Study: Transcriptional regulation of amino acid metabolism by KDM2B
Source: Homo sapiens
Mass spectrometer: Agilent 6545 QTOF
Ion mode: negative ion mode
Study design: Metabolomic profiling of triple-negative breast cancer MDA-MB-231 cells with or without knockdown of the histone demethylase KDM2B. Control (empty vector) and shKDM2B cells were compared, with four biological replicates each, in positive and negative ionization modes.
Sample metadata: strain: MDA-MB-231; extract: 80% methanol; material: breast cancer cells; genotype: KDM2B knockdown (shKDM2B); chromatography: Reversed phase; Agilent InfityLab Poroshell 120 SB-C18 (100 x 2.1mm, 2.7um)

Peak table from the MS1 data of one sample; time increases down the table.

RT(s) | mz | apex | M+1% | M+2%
696 | 489.1987 | 4.2e4 | 22 | -
696 | 399.0091 | 1.3e5 | - | -
696 | 246.9999 | 1.1e5 | - | -
696 | 259.1184 | 6.1e4 | - | -
697 | 187.1329 | 7.8e4 | - | -
697 | 445.0325 | 9.4e4 | - | -
697 | 483.1693 | 6.3e4 | 27 | -
697 | 479.0170 | 3.9e4 | - | -
697 | 466.1114 | 3.7e4 | - | -
698 | 367.0646 | 1.7e5 | 21 | -
698 | 223.0191 | 7.4e4 | - | -
699 | 319.0382 | 1.2e5 | - | -
699 | 377.0248 | 5.3e4 | - | -
700 | 293.0452 | 4.4e4 | - | -
700 | 343.0200 | 9.5e4 | - | -
700 | 189.0352 | 7.8e4 | - | -
700 | 279.0064 | 6.9e4 | - | -
700 | 466.9982 | 4.3e4 | 19 | -
701 | 245.1392 | 5.8e4 | - | -
701 | 207.0461 | 4.5e4 | - | -
701 | 96.9587 | 3.6e5 | - | -
703 | 1034.5508 | 3.7e4 | 136 | -
704 | 427.0210 | 5.3e4 | - | -
705 | 413.0253 | 9.2e4 | - | -
705 | 186.9977 | 6.2e4 | - | -
705 | 160.9755 | 5.4e4 | - | -
706 | 209.0944 | 2.5e5 | 9 | -
707 | 214.9930 | 5.4e4 | - | -
708 | 289.1655 | 8.3e4 | - | -
708 | 222.9994 | 8.0e4 | - | -
708 | 193.0298 | 5.3e4 | - | -
709 | 321.0571 | 1.1e5 | - | -
709 | 215.1282 | 2.2e5 | - | -
709 | 329.0043 | 1.4e5 | - | -
709 | 228.9896 | 4.1e4 | - | -
710 | 188.9508 | 2.0e5 | - | -
710 | 259.1550 | 1.0e5 | 19 | -
710 | 379.0205 | 5.5e4 | 20 | -
711 | 292.9868 | 7.4e4 | - | -
711 | 511.0236 | 3.8e4 | - | -
711 | 311.0133 | 6.3e4 | - | -
712 | 387.0258 | 2.5e5 | - | -
712 | 253.1077 | 1.3e5 | 16 | -
712 | 377.0247 | 5.7e4 | - | -
712 | 473.0264 | 4.8e4 | 19 | -
713 | 283.0007 | 1.2e5 | - | -
714 | 273.1711 | 4.4e4 | - | -
714 | 358.9956 | 2.9e5 | - | -
714 | 287.0121 | 1.1e5 | - | -
714 | 296.1477 | 9.6e4 | - | -
714 | 403.1977 | 9.4e4 | 25 | -
714 | 317.0230 | 8.8e4 | - | -
714 | 411.0467 | 6.9e4 | - | -
714 | 379.0396 | 6.5e4 | - | -
714 | 271.1555 | 5.3e4 | - | -
714 | 266.1342 | 3.6e4 | - | -
715 | 347.0133 | 7.0e4 | - | -
715 | 344.9973 | 6.0e4 | - | -
715 | 160.9754 | 5.6e4 | - | -
715 | 450.1700 | 4.4e4 | - | -
715 | 491.0178 | 5.7e4 | - | -
715 | 421.1868 | 5.3e4 | - | -
715 | 252.9894 | 4.2e4 | - | -
716 | 292.0492 | 7.8e4 | - | -
716 | 418.2344 | 1.5e5 | 24 | -
716 | 173.0270 | 1.0e5 | - | -
716 | 278.9876 | 9.4e4 | - | -
716 | 372.2296 | 9.3e4 | 23 | -
717 | 296.9976 | 3.2e5 | - | -
717 | 587.7626 | 1.6e5 | 67 | -
717 | 414.1515 | 4.1e4 | 30 | -
717 | 207.0177 | 3.9e4 | - | -
718 | 431.0156 | 1.2e5 | - | -
718 | 264.9914 | 8.6e4 | - | -
718 | 519.0108 | 4.6e4 | - | -
718 | 365.0236 | 1.1e5 | - | -
718 | 461.0069 | 5.7e4 | - | -
719 | 361.0104 | 1.6e5 | 14 | -
719 | 259.1550 | 9.2e4 | 14 | -
719 | 258.1714 | 9.1e4 | - | -
719 | 349.0288 | 7.5e4 | - | -
720 | 259.0007 | 3.7e5 | - | -
720 | 337.0289 | 2.1e5 | - | -
720 | 343.0027 | 1.2e5 | - | -
720 | 279.1271 | 1.2e5 | - | -
720 | 215.1282 | 8.6e4 | - | -
720 | 193.0898 | 8.3e4 | - | -
720 | 273.1346 | 4.6e4 | - | -
720 | 489.0383 | 4.1e4 | - | -
720 | 293.1507 | 2.0e5 | 18 | -
720 | 329.1901 | 1.4e5 | 20 | -
720 | 339.1558 | 1.1e5 | 16 | -
720 | 503.2143 | 1.1e5 | 26 | -
720 | 165.0545 | 6.0e4 | - | -
720 | 242.9854 | 5.0e4 | - | -
721 | 293.0032 | 4.9e4 | - | -
721 | 320.9984 | 1.7e5 | - | -
721 | 345.0176 | 5.8e4 | - | -
722 | 326.9888 | 2.7e5 | 10 | -
722 | 310.9946 | 5.6e4 | - | -
722 | 343.1588 | 5.1e4 | - | -
722 | 464.1867 | 4.9e4 | - | -
722 | 253.0102 | 4.9e4 | - | -
723 | 265.0325 | 9.3e4 | - | -
723 | 369.0350 | 1.6e5 | - | -
724 | 466.9978 | 6.1e4 | - | -
724 | 312.9908 | 6.0e4 | - | -
724 | 403.0210 | 9.9e4 | 17 | -
725 | 526.1662 | 1.0e5 | 41 | -
725 | 760.4486 | 4.4e4 | 53 | -
725 | 139.0001 | 4.2e4 | - | -
725 | 251.0925 | 2.3e5 | 18 | -
727 | 417.0001 | 1.0e5 | - | -
728 | 245.0018 | 9.7e4 | - | -
728 | 331.0467 | 6.7e4 | - | -
728 | 206.0495 | 4.9e4 | - | -
729 | 96.9681 | 3.8e5 | - | -
729 | 259.1550 | 3.7e5 | 14 | -
729 | 463.0227 | 1.3e5 | - | -
730 | 287.1505 | 2.2e5 | 16 | -
730 | 269.0852 | 1.8e5 | 15 | -
730 | 406.9968 | 7.1e4 | - | -
730 | 279.0062 | 6.7e4 | - | -
730 | 371.0148 | 1.3e5 | - | -
730 | 295.0003 | 8.9e4 | - | -
730 | 222.0847 | 8.6e4 | - | -
730 | 317.0032 | 7.0e4 | - | -
730 | 459.0479 | 5.8e4 | - | -
730 | 501.0196 | 5.0e4 | - | -
731 | 397.0299 | 1.1e5 | - | -
731 | 161.0445 | 6.2e4 | - | -
732 | 303.0077 | 1.1e5 | - | -
732 | 403.0211 | 1.1e5 | - | -
732 | 435.0282 | 8.0e4 | - | -
732 | 467.0337 | 6.3e4 | - | -
732 | 368.9990 | 1.6e5 | - | -
732 | 206.0165 | 5.4e4 | - | -
732 | 498.1711 | 4.8e4 | - | -
733 | 489.0212 | 5.8e4 | 14 | -
734 | 401.0050 | 1.8e5 | - | -
734 | 281.0454 | 6.5e4 | - | -
734 | 162.9815 | 6.5e4 | - | -
734 | 537.0384 | 3.9e4 | - | -
735 | 344.9964 | 9.3e4 | - | -
735 | 505.0332 | 4.6e4 | - | -
735 | 300.9916 | 1.2e5 | - | -
735 | 241.1445 | 1.2e5 | - | -
735 | 272.1866 | 9.7e4 | - | -
735 | 289.0084 | 8.7e4 | - | -
735 | 331.0022 | 7.4e4 | - | -
736 | 333.0176 | 9.1e4 | - | -
737 | 282.9827 | 1.5e5 | - | -
737 | 466.9977 | 6.3e4 | - | -
737 | 315.0071 | 9.3e4 | - | -
737 | 407.0159 | 6.8e4 | - | -
737 | 269.0017 | 6.1e4 | - | -
738 | 328.9880 | 1.0e5 | - | -
738 | 349.0287 | 6.5e4 | - | -
738 | 280.9847 | 6.3e4 | - | -
738 | 250.9944 | 5.3e4 | - | -
739 | 370.9607 | 3.4e5 | 8 | -
739 | 369.0349 | 1.6e5 | - | -
739 | 335.0132 | 1.2e5 | - | -
739 | 229.0088 | 3.7e4 | - | -
739 | 251.0538 | 6.2e4 | - | -
739 | 206.0164 | 5.5e4 | - | -
741 | 415.0214 | 1.5e5 | - | -
741 | 429.0364 | 1.2e5 | - | -
741 | 293.0505 | 1.0e5 | - | -
741 | 477.0379 | 8.7e4 | - | -
741 | 193.0297 | 6.2e4 | - | -
741 | 207.0461 | 5.8e4 | - | -
741 | 402.0447 | 4.9e4 | - | -
741 | 331.0464 | 7.1e4 | - | -
741 | 273.1711 | 6.8e4 | 13 | -
741 | 279.0528 | 6.3e4 | - | -
741 | 252.9894 | 4.4e4 | - | -
742 | 356.9993 | 2.3e5 | - | -
742 | 491.0171 | 5.9e4 | - | -
743 | 271.1556 | 1.3e5 | 18 | -
743 | 449.0060 | 1.1e5 | 14 | -
743 | 411.0466 | 7.1e4 | - | -
743 | 533.0268 | 4.3e4 | - | -
744 | 370.9947 | 1.4e5 | - | -
744 | 367.0194 | 1.2e5 | - | -
744 | 547.0224 | 4.1e4 | - | -
745 | 268.9855 | 1.0e5 | 11 | -
745 | 288.9917 | 8.6e4 | - | -
746 | 344.9794 | 1.2e5 | - | -
746 | 313.0104 | 7.1e4 | - | -
746 | 229.0087 | 3.9e4 | - | -
746 | 283.0006 | 7.9e4 | - | -
746 | 243.0055 | 3.7e4 | - | -
747 | 280.9833 | 1.4e5 | 7 | -
747 | 365.0040 | 9.6e4 | - | -
747 | 466.9979 | 6.4e4 | - | -
748 | 223.0195 | 7.6e4 | - | -
749 | 311.0126 | 5.6e4 | - | -
749 | 185.1177 | 3.8e4 | - | -
749 | 344.9962 | 1.0e5 | - | -
749 | 213.1489 | 9.6e4 | 17 | -
750 | 417.2142 | 1.3e5 | 23 | -
750 | 403.0211 | 1.1e5 | 15 | -
750 | 238.0717 | 6.7e4 | - | -
750 | 287.1506 | 5.5e4 | - | -
751 | 473.1925 | 1.8e5 | 31 | 11
751 | 240.9900 | 1.6e5 | 8 | -
751 | 493.0131 | 6.4e4 | - | -
751 | 206.0165 | 5.9e4 | - | -
751 | 285.1706 | 5.7e4 | - | -
751 | 194.0297 | 4.7e4 | - | -
751 | 228.9897 | 4.4e4 | - | -
751 | 521.0439 | 4.8e4 | - | -
752 | 453.0164 | 1.7e5 | 15 | -
752 | 351.1567 | 1.0e5 | 18 | -
752 | 541.0502 | 6.0e4 | - | -
753 | 275.0576 | 3.5e5 | - | -
753 | 329.0038 | 9.2e4 | - | -
753 | 281.1429 | 8.7e4 | - | -
753 | 305.1507 | 5.6e4 | - | -
754 | 199.1333 | 1.3e5 | 21 | -
754 | 269.1393 | 7.3e4 | - | -
754 | 206.0495 | 5.8e4 | - | -
754 | 253.0101 | 3.8e4 | - | -
755 | 332.9983 | 1.1e5 | - | -
755 | 297.1347 | 3.8e4 | - | -
756 | 288.9917 | 8.8e4 | - | -
756 | 186.9978 | 5.5e4 | - | -
756 | 402.0447 | 4.5e4 | - | -
756 | 417.2141 | 1.2e5 | 29 | -
757 | 379.0011 | 1.7e5 | 13 | -
757 | 344.9795 | 1.1e5 | - | -
758 | 274.9764 | 3.8e5 | - | -
758 | 353.0039 | 1.5e5 | - | -
758 | 346.9952 | 1.4e5 | - | -
758 | 371.0149 | 1.1e5 | - | -
758 | 512.2696 | 5.7e4 | 24 | -
758 | 491.0167 | 5.2e4 | 21 | -
758 | 406.0208 | 4.5e4 | - | -
758 | 338.9886 | 1.8e5 | 10 | -
758 | 368.9991 | 1.4e5 | - | -
758 | 403.0211 | 1.2e5 | - | -
758 | 489.0377 | 5.4e4 | - | -
758 | 286.2022 | 4.1e4 | - | -
758 | 252.9898 | 4.1e4 | - | -
759 | 871.4960 | 1.3e5 | 42 | 40
759 | 464.1867 | 1.2e5 | 23 | -
760 | 399.0259 | 1.2e5 | - | -
760 | 312.9909 | 8.5e4 | - | -
760 | 347.2436 | 6.1e4 | - | -
760 | 245.0017 | 5.6e4 | - | -
760 | 311.1325 | 5.0e4 | - | -
760 | 523.0605 | 4.6e4 | - | -
760 | 302.9872 | 7.0e4 | - | -
760 | 201.1127 | 6.5e4 | - | -
760 | 309.1018 | 4.1e4 | - | -
760 | 551.0165 | 3.8e4 | - | -
761 | 259.1550 | 8.8e4 | 16 | -
761 | 493.0495 | 6.1e4 | - | -
761 | 565.0320 | 3.8e4 | - | -
763 | 201.1491 | 7.2e4 | 17 | -
763 | 310.9943 | 6.6e4 | - | -
764 | 327.0068 | 8.8e4 | - | -
764 | 267.1238 | 5.4e4 | - | -
765 | 272.1868 | 8.5e4 | - | -
765 | 349.0106 | 7.8e4 | - | -
765 | 303.1817 | 5.0e4 | - | -
765 | 521.0079 | 4.7e4 | - | -
765 | 573.0188 | 4.4e4 | - | -
765 | 228.9897 | 4.3e4 | - | -
765 | 403.2343 | 4.1e4 | - | -
765 | 299.1864 | 3.7e4 | - | -
765 | 161.0445 | 6.4e4 | - | -
766 | 96.9681 | 3.5e5 | - | -
766 | 209.1539 | 1.2e5 | 15 | -
766 | 271.0174 | 4.4e4 | - | -
766 | 376.9851 | 1.8e5 | 10 | -
766 | 298.9932 | 1.2e5 | - | -
766 | 244.9850 | 6.2e4 | - | -
766 | 863.4327 | 4.3e4 | 41 | -
766 | 597.0386 | 3.8e4 | - | -
767 | 399.0089 | 1.1e5 | - | -
767 | 425.0251 | 8.8e4 | - | -
767 | 331.0011 | 8.6e4 | - | -
767 | 244.0015 | 4.6e4 | - | -
767 | 583.0234 | 4.2e4 | - | -
768 | 325.0092 | 1.3e5 | 14 | -
768 | 499.0037 | 8.6e4 | 16 | -
768 | 488.9988 | 4.9e4 | - | -
768 | 406.9967 | 1.1e5 | - | -
768 | 506.1786 | 5.7e4 | - | -
769 | 369.0349 | 1.4e5 | - | -
769 | 413.0047 | 1.0e5 | - | -
769 | 395.0149 | 9.0e4 | - | -
769 | 285.1706 | 6.7e4 | - | -
769 | 489.0369 | 5.5e4 | 27 | -
770 | 199.0159 | 5.4e4 | - | -
770 | 301.1657 | 4.4e4 | - | -
770 | 160.9756 | 6.0e4 | - | -
770 | 269.0020 | 5.2e4 | - | -
770 | 187.0425 | 4.1e4 | - | -
771 | 445.0117 | 1.1e5 | - | -
771 | 297.1470 | 6.6e4 | - | -
771 | 575.0160 | 4.2e4 | - | -
772 | 427.0205 | 9.6e4 | 19 | -
772 | 498.1712 | 8.2e4 | 34 | -
772 | 279.0061 | 7.7e4 | - | -
772 | 287.1503 | 4.8e4 | - | -
772 | 392.0044 | 4.1e4 | - | -
772 | 331.0456 | 7.4e4 | - | -
772 | 229.0085 | 6.2e4 | - | -
773 | 356.9980 | 1.5e5 | - | -
773 | 293.0032 | 4.9e4 | - | -
773 | 195.8099 | 4.3e4 | - | -
774 | 140.9926 | 2.8e5 | - | -
774 | 485.3601 | 2.3e5 | 35 | -
774 | 300.1347 | 1.3e5 | - | -
774 | 346.9949 | 1.0e5 | - | -
774 | 527.0345 | 1.0e5 | - | -
774 | 348.2010 | 9.7e4 | 17 | -
774 | 477.0182 | 9.5e4 | - | -
774 | 388.1059 | 7.1e4 | - | -
774 | 193.0296 | 6.3e4 | - | -
774 | 225.1491 | 6.1e4 | - | -
774 | 340.1534 | 6.1e4 | - | -
774 | 197.8071 | 5.7e4 | - | -
774 | 264.1580 | 5.5e4 | - | -
774 | 288.1818 | 5.5e4 | - | -
774 | 507.3428 | 5.1e4 | - | -
774 | 399.2018 | 5.0e4 | - | -
774 | 302.1316 | 5.0e4 | - | -
774 | 523.0028 | 4.8e4 | - | -
774 | 420.0362 | 3.7e4 | - | -
774 | 405.0162 | 3.6e5 | - | -
774 | 423.0074 | 3.5e5 | 13 | -
774 | 437.0231 | 3.2e5 | 15 | -
774 | 451.0389 | 2.2e5 | - | -
774 | 408.9919 | 2.0e5 | 13 | -
774 | 433.0113 | 2.0e5 | - | -
774 | 447.0272 | 1.7e5 | - | -
774 | 139.9963 | 1.4e5 | - | -
774 | 545.0264 | 9.9e4 | - | -
774 | 499.0037 | 9.8e4 | - | -
774 | 381.0172 | 9.4e4 | - | -
774 | 334.9940 | 9.2e4 | - | -
774 | 164.8350 | 8.4e4 | - | -
774 | 372.1340 | 8.2e4 | - | -
774 | 251.0536 | 7.8e4 | - | -
774 | 206.0495 | 7.2e4 | - | -
774 | 573.0190 | 5.5e4 | - | -
774 | 555.0288 | 4.8e4 | - | -
774 | 601.0136 | 3.8e4 | - | -
775 | 403.0019 | 1.8e5 | 14 | -
775 | 401.0048 | 1.7e5 | - | -
775 | 389.0052 | 1.5e5 | - | -
775 | 265.0325 | 1.4e5 | - | -
775 | 513.0182 | 1.2e5 | - | -
775 | 284.9963 | 1.0e5 | - | -
775 | 365.0040 | 1.0e5 | - | -
775 | 509.0434 | 7.1e4 | - | -
775 | 456.0178 | 5.0e4 | - | -
775 | 619.0419 | 3.8e4 | - | -
776 | 173.0270 | 1.6e5 | - | -
776 | 161.0445 | 5.9e4 | - | -
776 | 197.0024 | 3.8e4 | - | -
776 | 659.4126 | 3.7e4 | - | -
776 | 257.1761 | 4.7e4 | - | -
777 | 419.0328 | 2.2e5 | - | -
777 | 347.1974 | 1.5e5 | - | -
777 | 186.9977 | 4.8e4 | - | -
778 | 385.0110 | 1.5e5 | 14 | -
778 | 481.0131 | 1.3e5 | - | -
778 | 495.0284 | 1.2e5 | - | -
778 | 302.9873 | 9.1e4 | - | -
778 | 98.9476 | 3.7e4 | - | -
778 | 431.0326 | 1.2e5 | - | -
778 | 120.0440 | 6.1e4 | - | -
778 | 160.9753 | 5.8e4 | - | -
779 | 193.0992 | 1.8e5 | - | -
779 | 411.0078 | 1.1e5 | - | -
779 | 187.0425 | 5.5e4 | - | -
779 | 180.8987 | 5.4e4 | - | -
780 | 144.9908 | 1.4e5 | - | -
780 | 509.0243 | 8.0e4 | - | -
780 | 309.1712 | 7.9e4 | - | -
780 | 252.9895 | 7.2e4 | - | -
780 | 283.1915 | 4.7e4 | - | -
781 | 315.0069 | 8.3e4 | - | -
781 | 287.1864 | 5.1e4 | - | -
782 | 250.9944 | 1.1e5 | - | -
782 | 164.9264 | 6.1e4 | - | -
782 | 531.2457 | 4.9e4 | - | -
782 | 228.9898 | 4.2e4 | - | -
783 | 301.1654 | 1.4e5 | 20 | -
783 | 509.0434 | 6.9e4 | - | -
783 | 127.1115 | 3.8e4 | - | -
783 | 299.1862 | 9.6e4 | - | -
783 | 259.1916 | 4.5e4 | - | -
783 | 357.1739 | 4.3e4 | - | -
784 | 273.1711 | 1.9e5 | 16 | -
